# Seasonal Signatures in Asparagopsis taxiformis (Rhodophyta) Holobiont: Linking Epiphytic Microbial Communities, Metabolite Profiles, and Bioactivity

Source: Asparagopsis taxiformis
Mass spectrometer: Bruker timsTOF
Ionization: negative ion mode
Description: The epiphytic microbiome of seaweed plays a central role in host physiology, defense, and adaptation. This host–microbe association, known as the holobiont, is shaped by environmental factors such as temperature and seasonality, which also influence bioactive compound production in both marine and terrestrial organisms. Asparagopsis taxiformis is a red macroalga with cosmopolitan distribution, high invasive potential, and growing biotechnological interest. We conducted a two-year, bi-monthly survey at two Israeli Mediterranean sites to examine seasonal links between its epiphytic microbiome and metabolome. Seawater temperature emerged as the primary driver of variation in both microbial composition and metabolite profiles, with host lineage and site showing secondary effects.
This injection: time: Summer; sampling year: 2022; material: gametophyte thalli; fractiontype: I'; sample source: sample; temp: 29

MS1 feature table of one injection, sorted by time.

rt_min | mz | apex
0.51 | 170.8451 | 9.4e4
0.51 | 220.8293 | 7.8e4
0.51 | 216.8331 | 5.4e4
0.51 | 507.1937 | 3.7e4
0.51 | 198.8839 | 3.4e4
0.51 | 228.8134 | 2.8e4
0.51 | 214.8352 | 2.7e4
0.51 | 230.8112 | 2.7e4
0.51 | 262.8217 | 2.6e4
0.51 | 264.8197 | 2.6e4
0.51 | 565.1427 | 2.4e4
0.51 | 196.8863 | 2.4e4
0.51 | 266.8177 | 1.9e4
0.51 | 453.0524 | 1.8e4
0.51 | 499.0892 | 1.8e4
0.51 | 340.8960 | 1.6e4
0.51 | 184.8639 | 1.5e4
0.51 | 414.9457 | 1.5e4
0.51 | 134.0473 | 1.4e4
0.51 | 368.9983 | 1.4e4
0.51 | 475.0454 | 1.3e4
0.51 | 529.1631 | 1.2e4
0.51 | 370.9952 | 1.2e4
0.51 | 412.9482 | 1.1e4
0.51 | 611.0893 | 1.0e4
0.51 | 609.0920 | 9.9e3
0.51 | 587.1206 | 9.3e3
0.51 | 436.9920 | 8.3e3
0.51 | 581.0904 | 8.0e3
0.51 | 362.9424 | 7.7e3
0.51 | 589.1905 | 7.4e3
0.51 | 669.0461 | 7.2e3
0.51 | 377.0861 | 6.7e3
0.51 | 693.1672 | 6.6e3
0.51 | 669.1234 | 6.6e3
0.51 | 130.0874 | 6.6e3
0.51 | 267.0738 | 6.4e3
0.51 | 611.1650 | 5.8e3
0.51 | 497.0014 | 5.8e3
0.51 | 416.9432 | 5.6e3
